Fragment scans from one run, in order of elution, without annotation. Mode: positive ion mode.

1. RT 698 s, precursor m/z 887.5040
277.1477;3
459.1760;5
473.1838;3
479.6849;3
503.1876;4
515.1884;5
531.1967;5
533.1996;5
534.2365;5
551.1818;11
552.1806;3
553.2054;4
575.2100;9
593.2216;17
594.2263;4
608.2189;4
609.2136;4
610.1987;7
611.1877;10
617.4661;4
812.4755;4
827.4834;10
828.4742;9
829.5030;5
883.5573;7
884.0875;5
885.4858;4
887.4976;100

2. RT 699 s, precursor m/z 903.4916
243.1219;10
278.1569;10
459.1880;13
473.1828;21
486.1746;10
513.1777;10
515.2036;12
544.2901;12
575.2137;31
576.2266;17
577.2219;9
592.2097;11
592.4656;12
641.4078;9
661.2466;34
662.2484;18
757.5071;10
823.4518;17
824.4459;9
851.4355;20
852.4619;16
869.5000;10
871.4719;11
883.4687;24
884.4753;39
885.4539;14
901.4859;100
903.4920;86

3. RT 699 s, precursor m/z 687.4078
210.0652;34
236.0764;24
238.1280;20
259.1529;24
261.0859;19
262.1273;24
273.1295;20
277.1053;25
290.1533;28
292.1062;22
330.1528;24
330.6743;19
346.2722;24
348.1728;20
357.1635;20
369.2151;21
381.1679;21
383.1619;20
392.1368;81
393.1447;28
394.1364;56
410.1454;100
411.1545;38
412.1709;37
589.3896;21
684.5727;38
685.4127;21
687.3994;50

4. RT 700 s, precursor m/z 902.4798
319.9240;18
356.1468;10
459.1687;11
490.7221;10
503.1908;12
507.3839;11
513.1965;12
531.1706;12
548.2195;11
559.1741;11
566.2210;10
575.2139;13
576.2123;19
577.4561;11
591.2139;17
661.2429;20
662.2486;11
675.5787;11
823.4536;23
824.4650;12
825.4428;12
851.4453;37
852.4518;13
883.4588;41
884.1870;12
884.4667;34
885.4775;19
902.4772;100

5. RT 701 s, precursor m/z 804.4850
234.1019;17
252.9913;18
274.1313;23
278.1250;22
300.1370;22
303.1375;18
344.2111;19
358.1570;22
375.1827;22
410.1122;21
421.1985;20
452.1938;16
465.2603;23
477.2168;16
494.2731;16
523.2300;29
524.2142;20
565.2506;17
643.3791;25
663.4056;22
671.4181;100
672.4248;36
767.5216;51
768.5166;50
801.4960;30
802.1509;16
802.5084;41
804.4733;29

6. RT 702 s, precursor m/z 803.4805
218.0772;17
234.1019;18
240.1688;18
251.0987;24
263.0984;18
278.1143;17
300.1544;18
301.1097;20
319.1263;17
328.1635;32
356.1730;37
386.1501;22
421.1985;20
446.1275;18
451.2048;18
523.2269;24
524.2224;18
539.3339;19
668.1594;17
671.4215;100
672.4081;19
748.3236;23
753.7920;30
755.5154;23
767.4957;36
800.5059;35
801.0306;20
801.5326;24

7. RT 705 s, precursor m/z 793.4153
213.0882;12
237.1060;9
256.1006;9
258.0867;10
273.1159;10
290.1382;9
295.1328;11
308.1192;9
341.1664;10
344.2179;10
349.1251;9
350.1025;10
356.1703;16
364.2099;12
366.1469;10
374.1856;10
392.1443;25
393.1490;17
394.1393;16
401.1887;14
410.1492;100
411.1539;24
412.1614;44
413.1539;9
473.2699;9
556.3391;10
695.3397;11
791.4428;28

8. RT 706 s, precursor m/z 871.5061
278.1712;6
309.0487;6
314.1464;7
392.1361;5
396.1481;6
442.3250;6
520.2010;7
521.8744;8
533.1989;13
583.2003;14
584.1953;11
585.1988;6
593.2255;18
594.2275;7
609.2123;9
610.2201;8
611.2175;22
613.2437;10
702.2322;9
756.4898;6
787.4854;6
806.2547;6
866.4386;17
867.4438;100
868.4534;40
869.4644;14
869.8953;7
871.5028;20

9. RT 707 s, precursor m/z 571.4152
197.0959;25
236.1058;19
273.8358;22
292.9902;16
311.3167;14
334.2661;14
354.1699;10
394.2978;16
408.9253;8
435.2837;21
459.7899;15
475.7974;20
500.7286;9
544.5132;12
546.5829;20
554.3906;23
568.2100;10
568.3923;4
571.4164;100

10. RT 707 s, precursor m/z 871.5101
152.0742;9
248.1074;9
252.9710;8
263.2122;8
301.1871;12
361.1383;8
418.1425;8
423.7929;10
427.7392;13
449.3380;8
533.2101;22
583.1933;9
584.2101;18
585.1854;13
586.2127;9
591.2018;15
592.2148;11
593.2164;26
594.2344;16
604.9836;8
610.2080;9
611.2329;20
612.2233;8
866.4361;9
867.4510;100
868.4504;41
869.4546;28
871.5054;26

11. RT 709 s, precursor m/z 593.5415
150.1151;8
220.0681;11
233.0886;7
275.1138;5
275.1984;4
292.1614;9
309.2841;10
309.8898;4
310.2786;100
311.2812;30
325.1907;10
327.3036;26
328.3021;5
337.3268;8
338.3110;8
363.2129;8
397.7993;8
487.0713;7
534.2235;8
535.3587;10
572.4576;7
576.5527;8
590.3314;17
591.3616;7
593.5414;14

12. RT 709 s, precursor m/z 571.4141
174.1171;8
178.0592;10
221.0907;8
222.0966;7
225.0898;7
235.1077;5
236.1058;14
262.1170;8
273.1189;8
289.1508;16
304.2151;4
313.2657;7
320.0951;6
326.2607;9
334.2841;8
347.1624;9
364.2950;6
367.7711;7
392.4012;4
401.2525;9
418.3025;9
435.2961;29
436.3179;9
488.3243;5
509.0942;5
525.3024;8
569.1677;7
571.4150;100

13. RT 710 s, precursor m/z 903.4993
300.1149;13
341.1546;11
342.1798;18
461.3633;11
503.2128;11
519.1934;14
520.2081;18
531.2017;33
532.2024;27
559.1828;35
567.1771;14
591.2108;100
592.2172;46
593.2381;13
607.2323;17
627.1829;12
647.2657;12
649.1584;16
824.4515;16
831.6672;13
854.5830;11
872.5485;11
883.4708;17
884.4673;13
899.1782;11
899.6008;14
901.4792;83
903.4899;54

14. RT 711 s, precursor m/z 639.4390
236.1156;26
247.0942;27
252.1099;23
258.1071;28
260.0979;29
265.1394;28
274.1207;38
275.1349;41
276.1284;27
278.1250;27
280.1145;29
281.1098;27
292.1505;34
304.1261;29
316.1269;43
325.1217;31
355.2625;31
358.1783;100
360.1904;28
372.3207;29
376.1961;65
377.1955;43
378.2114;24
380.1728;50
421.1461;24
564.3718;26
613.1490;28
619.5588;30

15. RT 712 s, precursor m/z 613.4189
219.0857;9
222.0966;6
224.1153;6
234.1117;9
248.1318;11
250.1341;6
251.1302;5
252.1056;12
260.1157;10
266.1309;6
272.1150;7
277.1236;12
278.1238;32
280.1159;13
290.1213;7
292.1396;11
295.1328;7
302.1262;12
319.1491;7
330.1914;10
332.1946;6
340.1662;9
358.1839;70
359.1857;25
360.1866;10
376.1945;51
377.2007;21
613.4222;100

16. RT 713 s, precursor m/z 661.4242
251.0886;11
263.0984;11
327.1134;10
353.2707;10
366.1956;10
391.2529;10
396.1526;11
411.2361;10
414.1760;10
443.3312;11
459.3389;10
492.3474;10
502.4133;10
515.3849;12
540.3768;11
543.3683;11
553.2953;11
560.3505;11
593.3679;29
594.4007;16
595.3871;23
612.0445;10
644.4144;11
650.8226;12
655.3353;13
655.5801;17
659.8964;13
661.4287;100

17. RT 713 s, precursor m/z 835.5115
210.0652;18
230.9717;13
239.2213;9
264.1123;14
270.9634;24
288.1086;19
297.1185;10
298.1267;11
301.1734;11
308.2423;9
314.1333;19
328.1767;12
329.0032;19
342.1499;16
350.1110;12
351.1052;10
356.1675;42
357.1743;15
364.1490;11
392.1415;100
393.1434;26
394.1429;23
511.6721;11
583.2047;90
584.2131;9
816.4780;14
833.5598;11
835.5195;41

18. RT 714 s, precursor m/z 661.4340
196.0859;11
211.0365;9
217.1368;12
242.0892;9
266.1161;13
277.1583;11
287.1381;22
289.1508;12
290.1273;10
321.0767;10
329.1689;10
354.1099;15
359.1905;11
364.1247;11
397.1766;19
437.2049;15
483.3640;12
495.2315;10
496.2309;9
543.3783;10
559.4002;10
575.3639;10
578.3757;9
579.4800;11
593.3742;30
595.3477;9
625.4598;9
661.4321;100

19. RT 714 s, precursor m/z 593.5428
252.1099;10
257.1147;7
261.1271;14
265.9601;8
282.2439;7
291.1924;13
307.8395;6
309.2965;45
310.1817;4
310.2795;100
310.9419;5
311.2801;60
312.2961;23
313.0965;4
324.1110;7
327.3087;33
328.3074;9
335.3042;7
459.2842;5
501.3993;6
505.2896;7
515.4283;7
518.1383;10
589.3741;11
590.3030;7
591.0468;6
591.3967;15
593.5447;10

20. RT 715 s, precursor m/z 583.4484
163.9320;5
233.0789;4
250.1298;4
252.1388;4
276.1384;6
282.1261;5
284.1106;3
290.1382;3
318.1766;17
331.1845;8
338.2055;4
345.2172;3
346.2128;5
347.2218;4
356.1763;5
373.2439;3
389.2379;3
417.2891;6
432.3133;6
446.3295;4
447.3230;4
457.3190;3
460.7062;4
498.3918;4
513.3752;4
515.3951;23
516.3923;10
583.4482;100

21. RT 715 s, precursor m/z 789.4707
198.9619;24
216.9583;20
248.0572;20
260.1082;29
269.1405;22
277.1159;23
286.2853;20
291.1213;20
295.1876;19
312.0145;24
369.2641;23
400.2061;21
426.1848;26
535.2331;27
613.4288;26
614.4441;23
615.4417;42
648.6613;21
655.4006;23
657.4102;100
658.4229;95
659.4182;41
663.4055;20
717.6819;32
753.4907;48
754.5118;27
769.4144;33
789.4615;62

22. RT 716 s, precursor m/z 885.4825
258.1174;6
289.1075;6
327.2056;5
356.1642;5
359.1905;5
459.1613;6
473.1867;6
474.1899;5
485.2018;5
487.2092;5
488.1897;7
515.2088;7
572.3203;8
575.2146;23
576.2377;7
592.2407;5
593.2153;9
610.2275;9
723.8850;5
749.4227;6
798.5078;5
825.4626;30
826.4737;10
881.4132;9
882.6780;7
883.4478;5
883.5545;5
885.4822;100

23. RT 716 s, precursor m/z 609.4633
275.1243;10
276.1086;10
283.2408;7
290.1273;10
317.1705;10
318.1818;9
327.1595;7
331.1845;10
358.1884;8
376.1809;8
388.2324;9
405.2980;9
441.2799;9
455.2899;13
458.3147;7
471.3164;7
473.3531;10
501.3993;9
502.1990;8
513.3801;13
525.3608;9
541.4086;19
542.4050;20
551.4225;8
582.4764;6
594.1350;8
605.4698;10
609.4681;100

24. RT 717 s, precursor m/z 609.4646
182.0799;11
209.0870;9
218.0772;9
237.1158;11
253.2550;13
260.1390;9
277.1937;11
283.1014;9
318.1822;15
325.2597;12
331.2024;20
345.2053;11
358.1883;9
359.2197;12
367.2578;9
370.2080;15
376.1809;16
441.2892;11
456.3107;9
472.3412;11
475.3664;9
524.3823;20
525.3754;10
541.4186;20
542.3926;18
593.4204;10
607.3536;10
609.4638;100

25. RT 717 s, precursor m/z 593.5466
221.1570;8
283.1014;12
308.7910;7
309.2976;12
310.2806;100
310.7096;5
311.2871;21
312.2735;8
312.6905;4
318.6937;4
325.1217;10
326.6523;5
327.0442;9
327.2984;42
328.2985;15
352.3127;5
355.3346;15
358.1883;14
367.7588;5
448.1631;14
451.1235;11
477.3143;10
526.3842;10
532.2215;6
534.2235;8
542.3732;10
590.5199;6
591.3351;24

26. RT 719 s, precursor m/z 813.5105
150.1148;15
151.1087;9
198.0727;9
248.9868;9
305.1609;10
312.1496;12
313.2431;12
333.1648;21
334.1729;11
338.1938;9
371.1776;9
379.1294;10
390.1188;11
419.2382;10
441.2531;11
445.2662;9
446.2352;11
525.2878;12
535.2141;20
537.1950;14
538.1945;11
579.2385;9
591.4490;100
592.4481;15
705.1239;15
757.5773;9
758.6129;14
811.5784;10

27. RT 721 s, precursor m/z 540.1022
223.1239;24
239.2076;20
253.1333;20
271.1103;20
275.1032;24
276.9779;25
280.0998;22
282.2475;36
293.1102;36
299.2872;20
300.1086;23
301.1265;42
313.2453;65
318.1818;24
330.1760;23
341.1351;29
346.1891;33
363.1036;20
364.1612;23
366.1346;20
374.1742;28
375.3282;20
376.1438;22
392.1487;54
393.1582;21
401.2014;20
410.1452;100
412.1534;68

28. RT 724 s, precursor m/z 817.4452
248.9711;4
313.2433;8
353.2321;11
354.2359;6
502.0276;2
537.1945;3
561.2263;3
577.2210;3
579.2397;7
580.2421;4
589.4288;22
590.4395;7
591.4470;100
592.4504;37
593.4475;6
597.7767;2
618.0206;2
633.4609;4
815.4449;5
817.4431;21

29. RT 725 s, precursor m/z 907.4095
248.9818;6
259.1118;4
270.9529;5
292.0960;6
301.1934;4
313.1416;4
330.1412;4
414.2149;5
422.1803;4
482.2914;4
504.2852;4
549.1345;4
551.8118;6
581.1847;4
583.2026;41
584.2147;18
585.2066;9
623.5958;5
659.3397;5
784.5542;5
837.4160;20
838.4074;12
839.4251;100
840.4260;62
841.4300;18
841.9574;4
905.5307;6
907.4162;4

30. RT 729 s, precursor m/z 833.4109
246.9305;11
264.9562;21
282.9562;26
300.9611;16
313.1673;14
313.2634;16
322.9810;12
381.7281;12
441.2690;15
501.1566;11
547.1942;13
575.1679;13
577.1770;66
578.1907;45
579.2283;10
580.2138;10
594.1816;12
595.1883;20
596.1975;14
627.7897;12
659.2905;15
676.4240;11
679.2455;12
710.3304;10
744.3353;11
818.0089;19
831.3979;55
833.4080;100

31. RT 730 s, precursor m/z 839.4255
261.0756;11
295.6807;11
305.0941;12
338.1351;11
367.7344;15
368.0768;11
435.9660;14
489.0853;13
552.5758;11
561.2261;17
577.8085;13
583.2073;31
584.2059;26
597.2001;14
617.4587;61
618.4745;11
630.5560;12
702.4687;12
727.5602;12
754.0370;12
774.1075;15
785.1078;15
785.7689;12
804.8615;16
815.2944;12
835.4083;17
837.4083;25
839.4264;100

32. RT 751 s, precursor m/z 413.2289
248.8611;27
256.8518;29
273.2980;31
282.8069;30
283.8312;28
296.8736;24
300.7866;27
303.8100;47
308.1416;27
316.8239;54
317.2614;26
318.8306;24
320.8254;29
322.7924;27
324.8292;26
334.8211;43
335.2925;27
336.1686;23
336.8378;29
339.1910;23
341.1781;22
350.8604;34
354.8556;100
356.8618;29
367.8322;23
372.8503;27
408.3067;25
413.2244;45

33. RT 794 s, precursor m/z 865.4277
288.9883;31
301.1207;28
306.9453;28
315.1867;31
362.2294;52
395.1463;31
411.1714;30
422.7830;43
435.2874;35
526.3695;42
573.2204;34
583.2043;100
609.2327;44
617.3392;29
626.6241;29
677.0873;31
680.6585;28
687.1352;37
690.3057;29
779.2064;37
788.8633;28
791.5693;40
800.2200;37
801.3024;31
838.0034;40
861.4462;31
861.7167;45
862.4208;28

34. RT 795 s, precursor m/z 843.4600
178.0932;13
270.9529;13
283.0048;13
317.0570;12
353.2347;33
374.2298;14
374.9948;12
379.2550;13
435.1943;12
460.7609;14
470.7353;12
496.2025;15
504.1437;13
513.7363;12
543.2346;12
563.6754;12
583.2059;44
584.2016;13
605.2427;17
617.4570;100
618.4539;92
619.4749;22
668.6702;14
836.3987;12
839.4184;77
840.4204;62
841.4302;43
843.4662;63

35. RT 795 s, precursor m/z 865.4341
156.0463;6
212.1307;7
300.9548;12
340.2781;6
351.1171;6
367.1478;6
371.9641;6
385.7242;9
409.1315;8
426.1584;6
504.2439;6
549.1793;6
577.7932;8
583.0919;6
583.2039;39
585.2081;6
609.2125;10
610.1867;6
612.1863;7
623.3672;9
658.2106;6
679.4117;6
703.3813;6
766.6230;6
779.3843;6
853.1486;6
859.4248;6
865.4434;100

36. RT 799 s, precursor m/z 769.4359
184.0754;20
194.9886;58
255.0640;20
257.1759;24
302.1172;17
305.1720;17
308.1416;19
331.1381;16
341.1428;22
430.1485;18
436.2589;20
453.9035;19
480.2296;20
486.2837;16
510.4534;27
554.3004;18
575.4600;42
577.4738;23
587.1321;22
597.4257;54
599.6953;24
615.4557;22
642.4253;20
648.1743;16
679.7939;17
736.2870;18
767.4311;22
769.4365;100

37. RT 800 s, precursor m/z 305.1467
192.0186;18
219.1517;21
305.1434;100

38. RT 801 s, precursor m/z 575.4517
155.0921;85
194.0380;73
239.2114;85
248.0973;80
251.1492;88
276.9567;56
301.1760;100
306.1194;90
332.1481;88
343.1474;76
344.1046;73
348.1847;59
360.2181;71
402.1469;66
412.1803;59
423.1763;71
430.9358;68
434.0779;78
473.2837;59
475.2829;66
532.1038;93
532.2803;66
535.5947;83
543.2494;56
543.3683;95
556.1932;68
567.8604;85
573.4144;66

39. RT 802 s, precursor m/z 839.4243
230.9687;7
268.1061;3
270.9589;6
272.9503;4
288.9666;3
328.9964;11
339.2531;4
340.1662;3
356.1040;3
379.2444;3
388.1691;3
418.1424;3
570.6439;4
579.2391;4
583.2039;29
584.2060;11
585.1957;5
605.2476;9
617.4562;62
618.4740;9
624.4326;3
645.4180;3
648.4015;4
697.7793;3
714.4139;4
777.4812;4
837.4134;6
839.4227;100

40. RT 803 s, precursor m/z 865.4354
204.0932;2
270.9607;9
271.9822;4
272.9503;2
301.1815;3
304.1199;2
313.2368;3
329.0051;7
330.9873;2
409.6862;2
481.2919;2
506.5083;2
577.4867;3
583.2043;12
584.2104;6
586.1902;2
597.3402;2
609.2175;14
610.2161;5
611.1931;2
613.5120;2
631.2766;2
662.8309;3
704.3284;2
743.5528;3
778.3702;2
830.5828;2
865.4391;100

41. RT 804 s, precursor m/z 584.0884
296.1147;15
307.1135;20
308.1154;28
311.1368;15
321.1152;21
322.1259;40
326.1584;30
332.1056;15
335.1056;15
336.1095;18
344.1612;18
364.1311;14
372.1577;14
373.1459;17
388.1747;32
389.1787;18
415.1781;16
416.1664;68
417.1699;34
424.1439;19
425.1385;13
451.1435;16
452.1409;100
453.1441;27
454.1341;49
478.0751;16
555.0706;18
558.0773;16

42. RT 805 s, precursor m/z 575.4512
158.0436;16
191.0657;17
208.0834;20
239.2113;19
263.1397;18
266.2305;21
293.1538;37
305.1349;18
307.1173;17
309.0711;15
317.1705;15
331.8345;15
344.0573;16
361.2231;14
382.1392;15
399.2374;15
481.0681;15
511.2828;22
517.4130;15
526.1501;16
533.8699;15
538.2240;18
540.2521;17
554.8709;15
558.8575;14
562.7524;18
573.3903;30
575.4537;100

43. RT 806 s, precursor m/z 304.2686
208.0742;8
212.2150;15
216.9019;5
217.1931;6
236.1156;17
245.8431;25
287.1056;8
304.2710;100

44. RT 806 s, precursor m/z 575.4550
235.1174;16
241.9900;19
258.1481;21
264.2060;16
274.1101;17
277.1537;20
279.0932;16
322.2034;20
338.1351;18
350.0786;18
390.1692;16
397.2400;16
425.1326;19
445.1854;18
450.0544;18
453.3468;20
459.7078;18
477.3472;20
495.0812;29
513.2018;16
513.3607;18
519.7502;18
558.3452;18
564.2809;18
572.4102;18
572.4618;26
573.3376;41
575.4567;100

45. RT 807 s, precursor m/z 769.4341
194.9839;77
198.9619;14
210.0190;16
239.2113;29
253.9860;19
279.1891;15
340.0721;16
392.1992;15
406.2482;15
489.2168;14
498.4487;19
510.2166;22
540.3707;16
553.3253;22
575.4517;62
576.4575;68
597.4343;14
598.4420;25
601.4703;16
644.6962;15
652.5150;15
693.3708;17
719.4091;15
748.3879;24
766.4138;16
767.4073;17
767.7883;16
769.4398;100

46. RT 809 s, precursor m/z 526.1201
219.0762;12
236.1060;14
252.1133;39
258.0976;17
264.1224;13
266.1304;26
280.1415;22
316.1339;15
327.1673;13
340.1204;40
342.1828;23
360.1981;100
361.2083;25
369.1960;15
394.1491;12
396.1761;33
398.1757;19
422.1140;62
424.1139;30
425.0992;12
485.0993;40
487.0894;18
488.0966;17
503.1061;38
504.1098;16
505.0927;14
522.5480;35
523.5610;28

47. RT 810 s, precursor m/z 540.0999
235.1058;9
248.1198;11
249.1203;9
260.1216;11
264.1113;10
272.1135;10
276.1119;9
277.1204;9
278.1144;9
286.1300;11
290.1268;15
294.1225;11
299.1347;9
313.1535;9
314.1578;10
328.1671;12
346.1869;9
356.1682;33
357.1790;12
374.1750;23
375.1822;9
392.1430;44
393.1451;23
394.1427;16
410.1495;100
411.1547;26
412.1509;31
436.0952;11

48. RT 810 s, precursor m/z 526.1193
184.0529;25
196.0948;17
206.0743;16
236.1222;44
252.1146;39
253.1168;15
265.1497;15
298.1336;17
326.0974;17
340.1187;33
341.1145;15
358.1807;24
360.1980;100
361.2013;41
396.1714;21
422.1173;53
424.1103;19
451.1123;21
485.0923;23
487.0909;31
488.1080;27
503.1083;36
504.1097;20
505.1025;28
506.1078;25
522.5538;60
523.5518;85
524.5519;20

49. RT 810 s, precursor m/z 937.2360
222.1061;15
274.1207;18
300.8442;17
324.8803;17
374.1907;18
377.1707;15
381.1869;23
384.0858;16
405.1824;15
410.1557;18
499.0776;23
501.0970;30
585.2168;29
662.4649;15
746.2496;17
771.2722;16
816.9698;23
821.4354;26
851.3991;16
865.4377;100
866.4321;27
867.4387;23
870.4970;17
904.3178;18
907.5414;18
922.0215;19
932.7767;17
935.5056;26

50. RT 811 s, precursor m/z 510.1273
248.1216;9
250.1362;23
251.1407;7
260.1162;11
274.1349;16
275.1389;8
276.1471;19
288.1445;11
312.1402;11
328.1709;8
329.1786;9
342.1908;19
344.2076;100
345.2067;14
363.1465;11
378.1621;10
380.1788;89
381.1822;20
382.1743;25
406.1151;10
424.1297;11
433.1250;8
442.0946;13
444.0914;7
469.1034;19
471.1006;10
487.1181;8
489.1080;9

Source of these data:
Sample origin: Cyanobacteria
MS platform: microTOF LC
Preparation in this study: Crude extracts and 75% and 100% MeOH fractions after C8 chromatography; analysed by LC-MS on a microTOF LC instrument.
Sample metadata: setting: freshwater; material: culture extract; method: microTOF LC
Title: Freshwater Cyanobacteria Crudes and Fractions University of Hawaii at Manoa
Repository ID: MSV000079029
